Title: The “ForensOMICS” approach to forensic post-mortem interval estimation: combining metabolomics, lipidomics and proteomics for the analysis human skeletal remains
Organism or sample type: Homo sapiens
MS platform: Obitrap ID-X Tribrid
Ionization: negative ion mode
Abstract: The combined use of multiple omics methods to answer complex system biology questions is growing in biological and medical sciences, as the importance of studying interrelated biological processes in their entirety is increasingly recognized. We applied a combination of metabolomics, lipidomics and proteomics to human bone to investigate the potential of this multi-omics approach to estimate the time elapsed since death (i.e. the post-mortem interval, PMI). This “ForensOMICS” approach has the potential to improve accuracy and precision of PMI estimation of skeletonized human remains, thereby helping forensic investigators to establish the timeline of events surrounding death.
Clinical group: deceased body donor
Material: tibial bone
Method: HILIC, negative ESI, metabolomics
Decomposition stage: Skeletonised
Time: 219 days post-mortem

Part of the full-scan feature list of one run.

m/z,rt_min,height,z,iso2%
436.875,0.94,2.7e4,-,-
447.254,1.40,3.4e4,-,-
659.399,1.45,7.4e4,-,-
691.534,1.45,5.0e4,-,-
569.334,1.45,4.8e4,1,-
617.353,1.47,5.4e4,-,-
416.282,1.48,1.0e5,1,-
421.297,1.49,7.0e4,1,-
648.368,1.50,4.3e4,1,59
561.301,1.50,4.2e4,-,-
726.384,1.51,1.4e5,1,17
684.337,1.51,1.2e5,1,-
579.160,1.51,6.4e4,-,-
612.298,1.51,5.5e4,-,-
490.287,1.51,4.9e4,-,-
447.255,1.52,9.0e4,1,-
637.322,1.52,4.8e4,1,-
368.245,1.53,9.4e4,-,-
473.253,1.53,8.9e4,1,-
370.074,1.53,7.7e4,-,-
489.265,1.53,4.0e4,-,-
370.242,1.54,3.8e4,-,-
432.992,1.54,3.1e4,-,-
737.127,1.57,4.2e4,1,-
364.966,1.58,6.2e4,-,-
434.989,1.58,3.8e4,-,-
585.325,1.58,2.8e4,-,-
386.968,1.59,8.8e4,-,-
426.964,1.59,4.3e4,-,-
458.970,1.59,3.2e4,-,-
376.967,1.59,2.9e4,-,-
597.094,1.60,4.4e4,-,-
599.092,1.60,3.5e4,-,-
389.086,1.60,3.3e4,-,-
701.188,1.60,3.0e4,-,-
492.107,1.61,1.6e5,1,-
566.155,1.61,6.6e4,-,-
503.160,1.61,5.6e4,-,-
601.128,1.61,4.0e4,-,-
546.177,1.61,3.8e4,-,-
711.218,1.61,3.5e4,-,-
411.268,1.61,3.1e4,-,-
435.042,1.61,2.7e4,-,-
476.960,1.62,1.2e5,-,-
617.152,1.62,9.6e4,-,-
905.487,1.62,6.5e4,1,41
518.300,1.62,5.9e4,-,-
547.176,1.62,5.0e4,-,-
370.993,1.62,4.2e4,-,-
548.177,1.62,3.7e4,-,-
498.943,1.63,8.8e4,-,-
526.957,1.63,6.5e4,-,-
645.245,1.63,5.7e4,-,-
439.074,1.63,4.6e4,-,-
513.058,1.63,3.1e4,-,-
548.939,1.64,1.2e5,-,-
431.138,1.64,9.2e4,-,-
420.990,1.64,8.6e4,-,-
523.087,1.64,7.5e4,-,-
571.025,1.64,5.5e4,-,-
637.321,1.64,5.0e4,-,-
758.243,1.64,4.5e4,-,-
501.089,1.64,4.4e4,-,-
535.383,1.64,4.4e4,-,-
772.950,1.64,4.0e4,-,-
613.300,1.64,3.5e4,-,-
789.265,1.64,3.1e4,-,-
595.275,1.64,3.0e4,-,-
417.126,1.64,2.9e4,-,-
712.101,1.65,1.2e5,1,-
662.104,1.65,8.1e4,-,-
859.323,1.65,6.9e4,1,-
498.022,1.65,6.1e4,-,-
621.022,1.65,5.2e4,-,-
405.105,1.65,3.2e4,-,-
388.160,1.65,2.8e4,-,-
480.952,1.65,2.8e4,-,-
412.063,1.66,1.4e5,-,-
407.167,1.66,1.3e5,-,-
444.070,1.66,8.5e4,-,-
443.224,1.66,6.6e4,-,-
410.048,1.66,6.1e4,-,-
365.195,1.66,5.9e4,-,-
369.226,1.66,5.5e4,-,-
628.180,1.66,5.4e4,-,-
417.072,1.66,5.3e4,-,-
423.162,1.66,5.1e4,-,-
553.113,1.66,4.8e4,-,-
670.055,1.66,4.3e4,-,-
441.209,1.66,3.6e4,-,-
545.312,1.66,3.3e4,-,-
430.956,1.66,2.8e4,-,-
712.042,1.67,1.6e5,-,-
707.146,1.67,9.0e4,-,-
353.232,1.67,7.7e4,-,-
710.027,1.67,6.7e4,-,-
750.474,1.67,6.7e4,-,-
662.046,1.67,5.9e4,-,-
869.511,1.67,5.8e4,-,-
494.144,1.67,4.8e4,-,-
424.964,1.67,4.7e4,-,-
430.091,1.67,4.5e4,-,-
609.384,1.67,4.4e4,-,-
563.076,1.67,4.1e4,-,-
465.321,1.67,3.9e4,-,-
363.180,1.67,3.2e4,-,-
764.489,1.67,3.1e4,-,-
365.231,1.67,3.1e4,-,-
665.403,1.68,1.2e5,1,-
446.086,1.68,7.6e4,-,-
812.489,1.68,5.5e4,-,-
623.400,1.68,5.3e4,-,-
516.175,1.68,4.6e4,-,-
387.143,1.68,4.6e4,-,-
487.305,1.68,4.6e4,-,-
367.211,1.68,4.5e4,-,-
514.322,1.68,3.9e4,-,-
377.233,1.68,3.6e4,-,-
483.327,1.68,3.4e4,-,-
495.331,1.68,3.0e4,-,-
478.149,1.69,1.6e5,1,-
530.191,1.69,1.2e5,1,-
685.390,1.69,1.1e5,1,-
593.188,1.69,9.2e4,-,-
361.066,1.69,7.9e4,-,-
403.304,1.69,7.3e4,-,-
648.163,1.69,6.5e4,1,-
494.968,1.69,6.1e4,-,-
458.986,1.69,5.9e4,-,-
458.053,1.69,5.5e4,-,-
1127.629,1.69,5.3e4,-,-
361.237,1.69,5.0e4,-,-
466.089,1.69,4.9e4,-,-
662.258,1.69,4.8e4,-,-
356.170,1.69,4.5e4,-,-
462.172,1.69,3.8e4,-,-
530.987,1.69,3.7e4,-,-
464.073,1.69,3.4e4,-,-
375.218,1.69,3.4e4,-,-
411.250,1.69,3.2e4,-,-
471.274,1.69,3.2e4,-,-
657.149,1.69,3.2e4,-,-
371.242,1.69,3.2e4,-,-
366.086,1.69,3.1e4,-,-
801.462,1.69,2.9e4,-,-
380.975,1.70,9.5e4,-,-
641.442,1.70,9.4e4,-,-
613.111,1.70,8.0e4,-,-
1189.208,1.70,6.4e4,-,-
374.217,1.70,5.5e4,-,-
507.330,1.70,4.8e4,-,-
640.431,1.70,4.6e4,-,-
359.186,1.70,4.5e4,-,-
355.247,1.70,4.5e4,-,-
363.252,1.70,4.3e4,-,-
489.265,1.70,4.1e4,-,-
575.178,1.70,3.8e4,-,-
613.188,1.71,1.5e5,-,-
490.149,1.71,1.3e5,-,-
611.201,1.71,1.2e5,-,-
377.181,1.71,9.7e4,-,-
637.413,1.71,9.0e4,1,-
438.268,1.71,8.7e4,-,-
359.050,1.71,8.3e4,-,-
778.505,1.71,8.1e4,-,-
456.970,1.71,8.0e4,-,-
1190.210,1.71,7.6e4,-,-
669.055,1.71,7.4e4,-,-
783.452,1.71,7.3e4,1,-
525.148,1.71,7.3e4,-,-
392.974,1.71,7.2e4,-,-
506.987,1.71,7.0e4,-,-
476.133,1.71,6.8e4,-,-
526.154,1.71,6.7e4,-,-
1196.216,1.71,6.7e4,1,-
463.089,1.71,6.5e4,-,-
429.107,1.71,6.4e4,-,-
777.158,1.71,5.8e4,-,-
723.499,1.71,5.3e4,-,-
609.185,1.71,5.1e4,-,-
431.335,1.71,4.9e4,-,-
468.968,1.71,4.5e4,-,-
449.271,1.71,4.5e4,-,-
357.207,1.71,4.4e4,-,-
486.165,1.71,4.2e4,-,-
379.247,1.71,4.0e4,-,-
359.223,1.71,4.0e4,-,-
451.307,1.71,3.9e4,-,-
501.321,1.71,3.9e4,-,-
481.315,1.71,3.6e4,-,-
397.294,1.71,3.2e4,-,-
361.203,1.72,1.5e5,-,-
417.320,1.72,1.2e5,1,-
522.982,1.72,6.3e4,-,-
355.228,1.72,5.7e4,-,-
393.129,1.72,5.4e4,-,-
651.431,1.72,4.8e4,-,-
456.037,1.72,4.5e4,-,-
493.278,1.72,3.3e4,-,-
519.277,1.73,1.2e5,-,-
